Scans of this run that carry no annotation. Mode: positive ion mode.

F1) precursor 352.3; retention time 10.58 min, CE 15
-----
55.0/118
59.0/485
61.0/118
63.0/114
76.3/114
87.1/925
88.1/350
89.1/270
105.0/191
115.1/223
115.1/999
116.1/230
116.1/215
117.1/258
120.9/107
131.1/174
133.1/193
142.1/165
144.1/467
145.1/111
171.1/470
172.1/366
172.1/229
173.1/254
179.0/109
183.1/114
195.0/219
237.1/109
245.0/163
263.1/138
274.9/114
314.0/163
315.3/150
322.3/170
331.0/131
352.3/593
-----

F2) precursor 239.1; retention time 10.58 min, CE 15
-----
51.4/393
84.0/237
91.1/294
97.9/266
105.0/381
105.1/237
109.1/612
113.1/219
123.1/243
131.1/271
136.0/445
137.0/287
137.1/999
141.1/277
142.1/329
152.1/243
165.1/225
166.0/243
173.1/231
179.0/347
179.0/549
181.0/370
181.2/202
182.0/277
187.1/248
193.0/202
194.1/243
196.0/468
197.0/219
197.1/814
198.0/243
199.0/335
203.1/289
204.8/225
211.1/266
211.1/339
-----

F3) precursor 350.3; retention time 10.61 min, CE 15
-----
59.0/97
87.0/84
87.1/720
89.0/76
91.0/46
105.1/69
115.1/361
115.1/999
116.1/119
117.1/45
117.1/57
143.1/47
143.1/278
144.1/41
171.1/462
172.1/85
174.9/49
183.4/42
218.2/67
350.3/137
350.3/64
-----

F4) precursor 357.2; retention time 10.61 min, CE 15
-----
106.0/184
107.1/116
117.0/123
119.0/475
121.0/196
125.0/121
135.1/164
137.1/186
155.0/130
159.1/147
171.0/179
179.0/999
180.0/438
182.1/112
183.9/126
185.1/109
189.1/161
194.1/114
195.0/333
196.0/172
197.1/133
197.1/249
226.1/130
229.0/165
236.0/114
237.1/141
239.1/123
240.3/191
249.1/109
276.9/151
297.2/128
309.6/114
310.3/172
325.2/126
333.3/135
357.3/286
-----

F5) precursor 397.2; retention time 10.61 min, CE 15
-----
75.5/34
112.0/32
119.0/109
119.1/42
121.0/100
132.1/47
135.1/40
137.0/132
179.0/526
180.1/119
181.0/41
181.0/58
183.1/51
195.0/255
195.5/35
196.0/32
197.0/43
197.1/111
213.1/62
213.1/83
213.1/37
219.1/57
221.1/133
237.1/82
256.1/65
257.8/61
273.1/43
372.6/42
378.3/50
381.3/325
382.3/129
383.3/39
396.9/35
397.2/999
397.3/41
397.3/46
-----

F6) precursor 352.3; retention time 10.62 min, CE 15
-----
87.0/340
87.1/999
88.1/291
91.0/137
91.0/230
101.0/181
105.1/194
112.9/153
115.1/233
115.1/756
116.1/353
117.1/183
136.3/137
143.1/279
144.1/227
145.1/153
153.1/178
161.1/186
164.0/175
164.9/189
172.1/205
179.1/181
181.1/137
193.0/227
195.1/118
244.6/126
246.1/142
251.2/162
289.1/137
310.3/156
312.0/304
313.0/241
314.0/120
334.3/189
352.3/225
352.4/219
-----

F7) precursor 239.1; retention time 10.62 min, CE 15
-----
75.0/98
91.1/302
105.6/219
107.0/121
114.2/112
119.0/122
123.0/245
133.1/115
137.0/144
148.9/107
151.1/107
167.1/118
172.1/158
179.0/138
179.0/118
179.1/170
180.0/104
181.0/92
185.1/118
187.1/236
195.0/101
195.0/109
197.0/167
197.0/144
197.0/999
198.0/204
198.0/118
198.1/115
200.1/187
202.8/179
215.1/452
221.1/138
223.2/158
226.1/98
228.1/144
239.1/101
-----

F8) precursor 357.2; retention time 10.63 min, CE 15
-----
60.9/121
61.0/133
64.8/170
69.4/148
90.7/121
113.8/157
119.0/345
119.1/238
121.0/191
132.0/130
137.0/139
160.0/156
166.0/142
176.6/174
179.1/999
180.0/123
180.0/185
186.4/120
195.0/362
197.1/132
217.1/150
219.1/160
225.3/120
237.2/165
238.6/132
245.3/189
249.8/165
255.9/163
261.5/139
278.5/144
288.4/215
326.7/180
331.1/126
332.7/121
345.1/132
348.5/160
-----

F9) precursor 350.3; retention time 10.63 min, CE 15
-----
59.0/97
65.5/74
87.0/75
87.1/862
87.1/183
88.1/102
89.0/121
91.0/69
105.1/122
115.1/500
115.1/999
116.1/202
129.1/71
133.1/149
143.1/551
171.1/654
172.0/76
172.1/69
173.1/62
189.2/95
223.1/129
224.9/84
236.2/61
271.5/59
309.3/79
311.2/90
312.0/70
313.0/92
321.6/161
324.1/142
335.3/70
338.4/120
341.2/61
343.3/127
350.3/92
350.4/60
-----

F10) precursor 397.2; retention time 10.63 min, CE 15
-----
75.0/61
91.1/54
119.0/210
119.1/123
121.0/70
121.1/44
137.0/73
143.0/46
146.1/52
165.0/48
169.1/97
177.1/48
179.0/622
180.1/204
181.0/101
195.0/287
195.9/67
196.0/134
197.1/229
217.1/44
219.1/103
221.1/68
232.7/52
237.1/149
244.9/45
252.1/71
255.1/63
256.1/54
355.2/51
368.3/57
378.3/77
378.9/50
381.3/389
382.3/50
397.2/999
397.3/68
-----

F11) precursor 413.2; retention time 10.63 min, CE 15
-----
121.0/328
131.1/460
167.0/710
167.1/632
183.7/515
190.7/320
194.0/336
209.1/445
215.3/367
217.1/999
225.6/312
226.1/421
227.9/359
244.1/476
253.0/523
254.9/312
257.0/437
270.9/507
280.2/460
281.1/507
293.1/515
297.3/375
300.0/453
305.2/570
323.2/320
328.0/390
331.2/460
348.3/905
378.3/507
380.3/336
395.4/375
396.2/507
413.1/726
413.2/304
413.2/312
413.3/667
-----

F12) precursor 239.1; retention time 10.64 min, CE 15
-----
73.5/295
81.1/385
107.0/433
118.0/271
119.0/313
121.0/247
121.0/193
121.0/205
133.1/271
135.0/162
136.0/391
141.0/229
148.1/295
167.1/349
169.1/259
169.4/175
179.0/795
180.0/578
181.0/608
181.1/265
193.0/830
193.0/277
193.1/271
195.0/999
195.0/175
195.1/229
196.0/223
196.1/283
197.0/211
200.2/403
208.3/180
211.1/343
213.0/187
215.1/217
225.0/229
228.7/235
-----

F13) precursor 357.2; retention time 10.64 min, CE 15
-----
64.5/79
90.0/82
91.1/114
92.1/107
113.1/111
119.0/256
121.0/85
121.0/334
135.1/87
136.1/83
137.0/208
155.1/146
157.1/82
160.1/82
166.1/99
169.4/83
170.1/99
176.1/117
179.0/83
179.0/999
180.1/134
181.0/188
195.0/673
195.0/519
195.1/114
201.1/85
214.1/138
220.1/91
233.0/131
237.1/123
253.1/119
255.1/115
297.3/115
298.9/99
357.3/122
357.4/117
-----

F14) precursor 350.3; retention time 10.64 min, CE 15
-----
59.0/157
63.0/42
80.2/45
87.1/513
88.1/88
89.0/78
91.0/154
100.0/49
115.1/191
115.1/999
115.3/43
127.1/44
143.1/374
158.0/45
171.1/416
173.1/56
173.1/57
173.1/46
179.2/126
206.1/79
211.1/75
213.1/57
217.0/49
223.1/92
234.5/49
262.2/53
273.1/57
275.1/41
278.1/68
310.0/76
350.3/121
350.3/67
-----

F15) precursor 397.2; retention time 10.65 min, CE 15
-----
107.3/50
119.0/89
120.0/48
121.0/92
129.1/38
137.0/54
137.0/41
161.1/47
169.1/42
179.0/507
180.1/86
181.0/60
195.0/351
195.4/45
196.0/81
197.1/206
198.1/85
209.1/49
219.1/65
221.1/36
222.1/65
237.1/126
238.1/83
255.1/106
256.1/82
273.1/66
299.1/41
301.1/41
315.2/35
379.3/36
381.3/536
382.3/37
383.3/35
390.2/39
397.2/999
397.3/35
-----

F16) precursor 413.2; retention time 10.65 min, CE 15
-----
74.1/285
119.0/588
131.0/248
135.0/242
155.1/304
175.0/242
177.1/372
181.0/236
191.0/292
196.0/348
217.1/267
229.1/571
233.0/602
234.8/242
239.0/261
245.0/285
251.1/465
254.0/341
254.1/478
255.1/578
257.0/279
267.3/496
277.2/323
291.2/310
293.1/706
296.2/470
308.1/285
322.2/335
343.2/360
347.8/999
371.2/248
395.4/273
396.4/323
397.1/416
413.1/385
413.3/292
-----

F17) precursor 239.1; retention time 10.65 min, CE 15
-----
53.4/721
85.1/238
87.0/528
93.1/632
105.1/394
119.0/208
121.0/253
123.0/372
129.8/201
131.1/178
134.9/342
135.0/610
141.1/282
152.1/491
155.0/342
165.0/409
165.0/431
174.0/290
178.0/216
179.0/335
179.0/505
179.0/907
179.3/550
181.0/201
182.2/335
189.3/372
193.1/379
195.0/729
196.1/461
197.0/999
199.0/498
211.2/268
214.1/320
215.8/216
216.1/624
226.1/290
-----

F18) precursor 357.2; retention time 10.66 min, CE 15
-----
74.3/140
75.9/79
78.3/75
80.5/101
100.3/114
103.8/78
119.0/267
119.1/109
122.6/88
127.7/84
137.0/91
154.1/83
159.1/87
159.4/93
171.9/124
179.0/999
180.1/159
181.0/83
195.0/362
196.0/96
205.2/160
219.1/189
219.6/82
226.2/114
247.1/87
263.2/76
268.8/90
282.2/126
293.7/90
296.7/208
300.7/91
309.8/136
314.3/146
329.0/78
333.8/177
357.2/79
-----

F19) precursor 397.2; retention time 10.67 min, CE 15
-----
75.0/78
91.1/59
119.0/267
119.1/58
121.0/108
123.0/53
137.0/35
143.1/49
155.0/38
159.1/42
165.0/38
167.1/35
169.1/44
179.0/598
180.1/206
195.0/74
195.0/275
197.1/150
203.5/36
217.6/48
219.1/63
219.1/43
221.1/49
222.1/35
237.1/60
237.1/35
238.1/43
255.1/57
295.1/39
311.3/68
339.2/33
358.2/59
364.8/33
381.3/262
397.2/999
397.4/134
-----

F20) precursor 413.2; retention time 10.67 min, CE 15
-----
110.1/609
119.1/475
135.1/800
137.5/439
155.0/411
158.1/758
161.1/418
173.9/879
175.0/999
179.0/369
186.0/354
195.2/340
201.0/687
210.1/340
219.1/383
223.2/361
224.0/531
233.1/340
250.8/319
255.1/623
287.2/333
293.1/539
293.2/361
294.5/489
306.0/376
325.2/425
326.0/361
329.1/340
333.2/369
373.2/361
377.2/602
377.2/376
381.3/411
394.4/347
413.2/439
413.2/423
-----

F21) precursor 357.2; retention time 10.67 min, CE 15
-----
75.0/128
75.0/155
109.1/76
115.1/100
118.2/70
119.0/151
119.1/187
121.0/93
137.0/71
137.0/66
146.1/86
156.2/71
177.2/131
179.0/999
180.0/86
180.1/133
181.0/111
185.1/87
190.1/80
195.0/417
196.0/232
197.1/258
214.0/76
219.1/93
233.0/83
237.1/147
246.2/101
247.2/71
251.1/88
251.7/72
255.2/118
255.3/86
257.1/100
289.6/97
297.1/139
313.0/88
-----

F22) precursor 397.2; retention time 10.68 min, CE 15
-----
91.1/28
119.0/200
119.1/70
119.3/37
121.0/31
137.0/29
143.1/30
146.1/28
153.4/41
153.5/33
159.1/27
169.1/56
179.0/560
180.1/111
195.0/231
196.1/38
197.0/25
197.1/157
221.1/63
223.1/27
237.1/88
239.1/27
239.1/35
253.2/25
255.1/35
255.1/35
296.1/32
297.1/31
339.2/30
363.3/27
379.3/30
381.3/251
382.3/37
382.3/25
397.2/999
397.3/49
-----

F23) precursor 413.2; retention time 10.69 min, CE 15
-----
51.3/268
77.0/360
105.0/350
109.1/268
119.1/798
125.0/290
131.1/338
175.0/273
179.0/453
180.1/732
190.9/366
191.1/486
195.0/230
212.1/279
216.1/262
223.1/290
235.1/213
237.1/230
239.1/311
268.1/273
275.1/306
284.3/317
293.1/574
309.1/262
309.1/257
317.1/410
323.2/317
327.0/213
330.7/328
343.1/328
346.2/404
356.1/246
388.4/213
401.0/333
413.2/999
413.3/377
-----

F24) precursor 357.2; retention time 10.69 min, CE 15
-----
75.5/99
84.5/103
91.1/99
91.6/109
102.6/201
110.0/113
117.7/151
119.0/121
136.1/142
140.5/99
148.5/105
149.1/115
150.0/93
159.7/99
160.5/103
160.6/132
174.8/137
179.0/999
180.1/205
185.1/94
195.0/633
195.1/141
196.0/184
200.3/112
215.2/146
232.8/102
237.0/145
250.0/97
255.1/157
255.2/193
261.4/108
265.8/96
275.8/109
292.4/98
294.9/99
317.0/93
-----

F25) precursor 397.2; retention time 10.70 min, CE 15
-----
109.4/40
119.0/292
119.1/166
121.0/81
121.0/92
131.0/68
137.0/160
145.1/42
157.1/63
159.1/34
179.0/542
180.0/36
180.1/65
182.0/46
195.0/445
196.0/78
196.4/37
197.0/39
197.1/182
202.3/56
217.1/36
222.1/91
237.1/45
239.1/98
245.0/46
255.1/45
284.1/36
297.1/53
308.3/52
339.2/33
378.3/55
380.2/38
381.3/182
381.3/66
397.2/999
397.4/36
-----

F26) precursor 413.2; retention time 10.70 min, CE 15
-----
55.1/285
89.1/357
89.9/224
129.1/414
153.0/243
169.1/243
175.0/446
175.0/458
176.0/276
179.0/999
223.2/252
227.0/224
237.2/428
240.2/319
243.0/266
249.1/289
249.2/414
251.2/300
273.8/438
277.0/519
292.2/380
293.1/538
313.8/290
323.2/281
327.0/376
339.2/290
343.2/352
351.2/438
376.3/338
394.3/309
394.4/262
397.1/228
398.4/290
399.1/266
413.3/647
413.3/226
-----

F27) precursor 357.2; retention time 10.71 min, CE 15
-----
85.1/132
91.1/125
119.0/435
119.0/93
119.1/76
120.0/67
121.0/67
128.1/109
129.1/97
133.0/74
135.1/72
137.0/285
142.1/157
154.1/80
179.0/999
179.1/123
180.1/192
181.0/143
185.1/65
195.0/434
196.0/174
197.1/145
205.0/100
219.1/210
223.1/83
238.1/98
245.2/83
255.1/84
255.2/80
282.1/84
303.1/86
317.1/72
317.2/69
324.3/67
325.2/85
325.2/107
-----

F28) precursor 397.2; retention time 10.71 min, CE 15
-----
75.0/32
83.1/31
119.0/191
119.1/250
121.0/31
121.1/36
137.0/53
155.0/31
163.0/57
170.2/64
179.0/570
179.2/49
180.0/97
195.0/559
196.0/59
197.1/162
205.0/31
219.1/88
221.1/106
223.3/39
232.7/44
237.1/264
238.1/44
253.5/39
255.1/82
309.2/55
314.1/37
339.2/66
356.1/33
357.2/81
357.2/37
381.3/275
382.3/53
382.3/113
397.2/999
397.2/49
-----

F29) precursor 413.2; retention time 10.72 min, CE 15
-----
97.1/245
119.1/496
123.0/316
133.1/432
135.1/432
151.0/239
157.1/232
175.0/999
189.0/728
193.0/258
195.0/774
195.1/625
199.0/335
220.4/393
235.1/245
235.7/258
237.0/316
241.1/760
245.1/387
247.0/232
249.0/284
259.3/348
262.2/470
293.1/586
294.1/406
299.1/264
314.9/271
315.3/335
322.2/483
329.2/303
394.3/239
396.3/264
397.2/554
399.4/625
413.2/264
413.3/232
-----

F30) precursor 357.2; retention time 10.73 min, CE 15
-----
53.8/125
59.9/117
68.6/209
75.0/263
83.8/116
88.0/135
105.0/244
107.4/146
119.0/384
135.1/135
152.7/138
154.9/122
165.1/135
179.0/999
180.1/130
195.0/417
196.0/117
197.1/119
216.1/165
221.1/252
237.1/291
239.4/126
247.4/136
247.9/145
249.1/127
255.1/307
256.2/132
257.1/125
269.3/159
282.8/120
292.6/122
294.2/183
303.3/190
322.4/123
325.1/151
332.4/146
-----

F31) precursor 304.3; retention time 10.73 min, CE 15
-----
51.9/20
69.6/29
76.4/23
91.1/146
92.1/19
104.1/27
123.0/28
128.1/20
150.9/21
167.0/28
173.1/42
174.0/20
178.1/22
183.6/20
190.9/26
195.0/59
203.7/23
206.9/43
208.1/31
212.3/481
213.3/74
217.2/32
230.8/31
231.2/23
248.0/25
254.1/23
258.1/27
264.2/22
265.2/24
267.1/45
286.2/142
287.2/59
288.2/22
295.5/35
304.3/999
304.4/22
-----

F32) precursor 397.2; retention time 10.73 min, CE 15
-----
75.0/43
80.6/45
119.0/88
119.0/57
119.1/31
121.0/118
137.0/160
139.4/30
145.1/30
179.0/485
180.1/30
195.0/331
196.0/104
197.1/190
198.1/83
201.6/29
205.0/32
217.1/42
219.1/95
221.1/70
227.7/40
236.1/37
239.1/109
239.2/34
255.1/126
297.1/45
300.9/40
302.1/32
339.2/124
340.2/51
361.2/35
379.3/48
381.3/203
382.3/30
382.3/46
397.2/999
-----

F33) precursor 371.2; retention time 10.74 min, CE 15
-----
75.0/59
119.0/353
119.1/86
121.0/173
137.0/79
179.0/999
195.0/810
197.1/242
213.1/75
219.1/119
221.1/95
235.1/44
237.1/270
239.1/70
255.1/125
255.3/191
268.3/777
269.3/128
297.1/53
339.2/76
357.2/41
-----

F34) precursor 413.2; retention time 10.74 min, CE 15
-----
119.0/419
119.1/359
137.1/341
139.3/275
139.4/299
155.0/275
161.1/317
175.0/718
175.0/413
177.1/257
179.0/824
186.5/275
199.2/269
208.1/759
213.8/293
214.0/269
224.1/287
235.1/293
240.1/311
264.6/305
270.1/311
285.2/335
293.1/520
294.1/473
305.9/999
313.8/251
327.1/443
331.2/293
332.2/233
357.2/257
370.0/317
396.3/287
396.4/329
413.2/251
413.3/482
413.3/529
-----

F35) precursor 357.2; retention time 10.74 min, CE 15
-----
75.0/158
91.1/136
103.0/99
111.1/155
119.0/412
119.1/91
121.0/217
135.1/139
148.1/177
155.0/121
164.0/110
166.0/159
174.3/94
179.0/999
180.1/84
181.1/102
187.4/94
194.1/128
195.0/837
196.0/128
196.1/86
197.0/83
197.1/92
213.1/248
220.1/105
223.2/90
237.1/90
239.1/85
254.3/85
255.1/158
255.2/98
255.2/99
258.9/131
280.1/153
325.2/82
357.2/96
-----

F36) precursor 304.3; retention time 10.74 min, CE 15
-----
75.3/75
88.2/28
91.1/160
99.1/26
107.1/20
107.4/37
121.0/21
122.1/32
131.1/27
141.1/25
143.1/21
158.1/70
161.1/34
169.2/47
179.0/34
197.0/74
199.1/35
201.1/33
206.9/94
212.3/494
212.3/37
212.5/29
213.3/109
213.7/57
221.2/25
225.0/23
238.1/26
243.3/31
244.2/34
258.0/25
286.2/103
287.2/35
304.3/27
304.3/999
-----

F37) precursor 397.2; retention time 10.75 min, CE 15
-----
75.0/68
91.1/44
119.0/283
119.1/39
120.0/47
121.0/51
121.0/111
135.0/41
135.1/48
137.0/87
141.1/44
158.1/80
159.1/37
170.1/40
179.0/583
180.0/36
180.1/183
181.0/120
181.1/37
195.0/57
195.0/334
197.1/158
213.1/70
219.1/65
221.1/140
237.1/58
237.1/84
239.1/62
245.0/40
245.2/52
296.2/45
360.2/36
378.3/60
381.3/344
382.3/40
397.2/999
-----

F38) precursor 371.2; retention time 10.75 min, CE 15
-----
75.0/44
105.0/41
119.0/345
119.1/123
121.0/170
137.0/130
179.0/999
193.1/45
195.0/557
197.1/349
219.1/170
221.1/131
237.1/260
239.1/80
255.1/202
255.3/151
268.3/635
269.3/106
339.2/118
-----

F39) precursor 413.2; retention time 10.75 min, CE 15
-----
117.0/330
119.1/875
121.0/503
125.0/421
133.1/784
141.2/347
168.1/503
175.0/388
177.0/347
179.0/999
185.1/421
186.1/603
194.4/380
206.2/462
211.9/462
215.1/330
219.1/471
243.1/627
249.2/759
255.1/669
268.9/405
291.0/339
293.0/586
293.0/402
293.1/382
293.1/461
294.9/503
303.0/561
316.2/429
339.3/339
341.2/330
356.2/363
372.1/468
373.0/330
373.3/388
378.3/438
-----

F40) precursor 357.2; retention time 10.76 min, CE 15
-----
62.9/93
82.6/126
113.2/102
119.0/365
121.0/136
132.6/115
135.1/155
137.0/107
142.1/91
163.3/111
172.2/173
179.0/999
180.0/125
181.8/100
193.9/89
195.0/99
195.0/388
197.0/132
198.0/91
215.6/96
219.1/110
221.3/121
230.2/101
234.1/103
255.2/138
256.1/101
257.2/101
267.7/105
269.0/91
284.1/134
297.4/145
309.9/96
325.2/90
351.1/134
352.7/148
357.3/147
-----

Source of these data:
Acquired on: Waters SYNAPT G2-S
